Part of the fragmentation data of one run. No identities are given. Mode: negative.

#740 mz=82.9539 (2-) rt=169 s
+ [up to 5%]:
66.959
++++ [over 50%]:
82.954

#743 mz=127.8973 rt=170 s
+ [up to 5%]:
50.926,63.028,78.039,96.021,108.935
++++ [over 50%]:
127.897

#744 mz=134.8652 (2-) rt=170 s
+ [up to 5%]:
82.800,88.104,91.632,102.628,102.811
++++ [over 50%]:
134.865

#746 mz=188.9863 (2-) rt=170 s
+ [up to 5%]:
58.218,77.457,91.632,91.634,96.665,97.285,103.413,110.989,135.490,141.142,143.375,161.874,180.265,204.136
++ [5 to 20%]:
79.957
+++ [20 to 50%]:
80.965
++++ [over 50%]:
109.030,188.986

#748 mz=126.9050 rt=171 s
+ [up to 5%]:
65.910
++ [5 to 20%]:
98.956
++++ [over 50%]:
126.905

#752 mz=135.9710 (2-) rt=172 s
+ [up to 5%]:
105.960
++ [5 to 20%]:
80.965,109.942
++++ [over 50%]:
135.971

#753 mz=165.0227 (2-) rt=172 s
+ [up to 5%]:
79.957,95.952,121.030,127.898
++++ [over 50%]:
96.960,165.023

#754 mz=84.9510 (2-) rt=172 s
+ [up to 5%]:
68.956
++++ [over 50%]:
84.951

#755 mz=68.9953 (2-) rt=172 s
+ [up to 5%]:
55.982,57.669,57.672,60.488,60.656,63.320,74.077,74.141,77.549,79.306,84.270,84.640
++++ [over 50%]:
68.995

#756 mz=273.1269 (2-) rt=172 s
+ [up to 5%]:
97.066,123.066,151.568,155.282,159.066,159.456,201.403,223.314,340.397,344.945,530.029
++ [5 to 20%]:
183.139,199.134,255.124,450.298
+++ [20 to 50%]:
449.294
++++ [over 50%]:
96.960,273.127

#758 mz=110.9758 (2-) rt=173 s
+ [up to 5%]:
80.965,95.952
++ [5 to 20%]:
79.957
++++ [over 50%]:
110.976

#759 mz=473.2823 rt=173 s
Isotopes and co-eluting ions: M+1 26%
+ [up to 5%]:
205.160
++++ [over 50%]:
473.283

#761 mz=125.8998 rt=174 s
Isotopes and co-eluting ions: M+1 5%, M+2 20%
+ [up to 5%]:
96.960
++++ [over 50%]:
125.900

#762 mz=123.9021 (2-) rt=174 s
+ [up to 5%]:
74.097
++++ [over 50%]:
123.902

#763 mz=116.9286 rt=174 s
+ [up to 5%]:
73.029
++ [5 to 20%]:
99.926
++++ [over 50%]:
116.929

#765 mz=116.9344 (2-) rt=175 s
+ [up to 5%]:
73.029
+++ [20 to 50%]:
99.926
++++ [over 50%]:
116.934

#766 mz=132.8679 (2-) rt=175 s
+ [up to 5%]:
115.004
++++ [over 50%]:
132.868

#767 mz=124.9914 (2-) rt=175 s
+ [up to 5%]:
91.633,95.935
++++ [over 50%]:
96.960,124.992

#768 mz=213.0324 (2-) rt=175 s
+ [up to 5%]:
52.338,57.273,63.270,87.882,100.110,116.209,116.638,119.966,126.910,136.375,234.505
++ [5 to 20%]:
96.960,123.902,185.038
+++ [20 to 50%]:
114.936
++++ [over 50%]:
213.033

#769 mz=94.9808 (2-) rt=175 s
+ [up to 5%]:
50.277,50.673,61.101,63.796,67.030,72.822,76.970,77.139,80.254,84.979,85.677,91.633,97.789,109.209,112.121
+++ [20 to 50%]:
79.957
++++ [over 50%]:
94.981

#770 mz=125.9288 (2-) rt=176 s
++ [5 to 20%]:
125.929
++++ [over 50%]:
125.900

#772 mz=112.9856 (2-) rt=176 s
+ [up to 5%]:
81.953
++ [5 to 20%]:
112.986
++++ [over 50%]:
68.995

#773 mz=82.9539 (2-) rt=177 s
+ [up to 5%]:
66.959
++++ [over 50%]:
82.954

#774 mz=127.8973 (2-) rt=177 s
+ [up to 5%]:
62.079,63.020,70.502,98.719,109.792,111.464,112.276,124.648,132.491
++++ [over 50%]:
127.897

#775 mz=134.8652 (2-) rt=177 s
+ [up to 5%]:
56.218,57.602,60.831,63.620,68.503,78.025,79.863,89.814,90.546,91.633,101.332,125.626
++++ [over 50%]:
134.866

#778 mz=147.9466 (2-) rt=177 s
+ [up to 5%]:
126.478
++ [5 to 20%]:
147.947
++++ [over 50%]:
103.957

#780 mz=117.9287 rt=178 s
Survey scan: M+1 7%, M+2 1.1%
++ [5 to 20%]:
100.926
++++ [over 50%]:
117.929

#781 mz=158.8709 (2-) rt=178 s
+ [up to 5%]:
63.663,64.602,76.742,84.300,84.939,93.891,97.638,99.926,107.005,127.579,128.470,140.672,150.628
++ [5 to 20%]:
114.920,114.949,158.871
+++ [20 to 50%]:
116.929
++++ [over 50%]:
123.902

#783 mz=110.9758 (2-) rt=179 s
+ [up to 5%]:
80.965,95.952
++ [5 to 20%]:
79.957
++++ [over 50%]:
110.976

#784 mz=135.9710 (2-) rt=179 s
+ [up to 5%]:
105.961
++ [5 to 20%]:
80.965,109.942
++++ [over 50%]:
135.971

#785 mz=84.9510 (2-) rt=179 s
+ [up to 5%]:
68.956
++++ [over 50%]:
84.951

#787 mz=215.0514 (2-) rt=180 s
+ [up to 5%]:
61.522,67.214,72.708,73.019,79.779,96.773,121.087,123.902,125.900,151.040,185.366,193.952,199.597,210.064,217.404
++ [5 to 20%]:
114.936,116.935
++++ [over 50%]:
215.052

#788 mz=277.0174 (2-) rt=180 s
+ [up to 5%]:
75.627,79.618,84.825,91.633,93.801,101.104,146.852,157.135,217.316,233.606,238.356,281.526
++ [5 to 20%]:
197.061
++++ [over 50%]:
80.965,93.035,205.160,233.155,277.018

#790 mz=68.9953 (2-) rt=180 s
+ [up to 5%]:
55.806,71.738,74.435
++++ [over 50%]:
68.995

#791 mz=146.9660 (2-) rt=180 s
+ [up to 5%]:
52.087,53.691,56.346,56.964,63.765,88.566,101.491,103.957,106.838,109.194,116.376,117.872,119.937,121.157,159.309,162.006
++ [5 to 20%]:
57.975
++++ [over 50%]:
61.988

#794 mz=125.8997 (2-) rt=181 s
+ [up to 5%]:
71.433,96.960
++++ [over 50%]:
125.900

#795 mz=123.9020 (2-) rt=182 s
++++ [over 50%]:
123.902

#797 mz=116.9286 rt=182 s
+ [up to 5%]:
73.029
++ [5 to 20%]:
99.926
++++ [over 50%]:
116.929

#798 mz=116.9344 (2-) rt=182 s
+ [up to 5%]:
73.029
+++ [20 to 50%]:
99.926
++++ [over 50%]:
116.934

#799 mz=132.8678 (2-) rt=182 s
+ [up to 5%]:
132.930,133.002
++++ [over 50%]:
132.868

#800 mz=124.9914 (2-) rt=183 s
+ [up to 5%]:
79.957,96.993
++++ [over 50%]:
96.960,124.992

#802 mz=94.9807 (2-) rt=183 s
+ [up to 5%]:
50.066,58.720,63.123,65.241,67.030,74.612,86.618,112.034
+++ [20 to 50%]:
79.957
++++ [over 50%]:
94.981

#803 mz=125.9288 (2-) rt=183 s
++ [5 to 20%]:
125.929
++++ [over 50%]:
125.900

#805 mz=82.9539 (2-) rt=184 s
+ [up to 5%]:
66.959
++++ [over 50%]:
82.954

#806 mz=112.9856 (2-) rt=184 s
+ [up to 5%]:
50.981,53.318,57.107,60.661,60.825,70.119,75.419,81.082,81.303,82.961,83.900,84.725,91.634,101.415,122.088
++ [5 to 20%]:
81.953,97.948
++++ [over 50%]:
68.995

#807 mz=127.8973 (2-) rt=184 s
+ [up to 5%]:
55.529,75.940,81.389,82.591,84.818,87.607,101.605,139.902
++++ [over 50%]:
127.897

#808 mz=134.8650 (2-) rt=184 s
+ [up to 5%]:
91.633
++++ [over 50%]:
134.865

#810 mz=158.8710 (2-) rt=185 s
+ [up to 5%]:
81.430,83.697,99.926,110.323,136.571,178.285
++ [5 to 20%]:
114.920,114.949,158.871
+++ [20 to 50%]:
116.929
++++ [over 50%]:
123.902

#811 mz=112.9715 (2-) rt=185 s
+ [up to 5%]:
73.556,79.957,82.961,97.948,103.637,110.757,117.593,123.157
++ [5 to 20%]:
81.953
+++ [20 to 50%]:
68.995
++++ [over 50%]:
112.972

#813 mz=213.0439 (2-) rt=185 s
+ [up to 5%]:
73.830,78.930,79.957,113.547,125.191,149.061,156.466,160.214,181.018,192.925,193.244,215.476,219.036
++ [5 to 20%]:
96.960,123.902,185.038
+++ [20 to 50%]:
114.936
++++ [over 50%]:
213.044

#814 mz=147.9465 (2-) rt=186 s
+ [up to 5%]:
50.415,50.646,51.334,61.475,62.989,72.710,75.590,86.788,96.623,96.626,111.359,136.852
++ [5 to 20%]:
147.947
++++ [over 50%]:
103.957

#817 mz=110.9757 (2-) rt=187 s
+ [up to 5%]:
80.965,95.952
++ [5 to 20%]:
79.957
++++ [over 50%]:
110.976

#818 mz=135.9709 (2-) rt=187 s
+ [up to 5%]:
79.957,105.960
++ [5 to 20%]:
80.965,109.942
++++ [over 50%]:
135.971

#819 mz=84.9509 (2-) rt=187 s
+ [up to 5%]:
68.956
++++ [over 50%]:
84.951

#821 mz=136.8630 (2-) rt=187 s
+ [up to 5%]:
51.787,57.558,70.713,71.602,75.504,79.957,80.043,86.151,91.633,92.688,95.216,110.482,113.011,121.828,141.925,142.703,155.883
++++ [over 50%]:
136.863

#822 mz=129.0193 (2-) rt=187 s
+ [up to 5%]:
51.965,52.185,52.894,53.157,65.077,70.550,70.582,70.636,72.865,82.653,85.947,87.485,88.351,96.933,110.700,137.498
+++ [20 to 50%]:
129.019
++++ [over 50%]:
85.029

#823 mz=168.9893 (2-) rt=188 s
++ [5 to 20%]:
55.278,75.809,91.634,95.155,96.960,97.753,98.436,106.630,110.976,119.730,119.985,127.907,132.868,133.039,134.865,134.989,135.877
++++ [over 50%]:
168.989

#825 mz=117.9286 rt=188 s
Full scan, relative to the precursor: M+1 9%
+ [up to 5%]:
58.906,107.915
++ [5 to 20%]:
100.926
++++ [over 50%]:
117.929

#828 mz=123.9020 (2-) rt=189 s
++++ [over 50%]:
123.902

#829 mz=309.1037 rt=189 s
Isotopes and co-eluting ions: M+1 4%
+ [up to 5%]:
58.037,59.038,117.035,118.038,224.080,225.083
++ [5 to 20%]:
57.034,250.063
+++ [20 to 50%]:
161.025,163.029,251.067
++++ [over 50%]:
162.028,252.070,309.104

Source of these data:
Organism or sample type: Mus musculus
Instrument: Thermo Exactive Plus Orbitrap
Genotype: wild type
Time: 9 h
Material: bone marrow-derived macrophages
Method: HILIC, negative mode
Treatment: LPS
Sample: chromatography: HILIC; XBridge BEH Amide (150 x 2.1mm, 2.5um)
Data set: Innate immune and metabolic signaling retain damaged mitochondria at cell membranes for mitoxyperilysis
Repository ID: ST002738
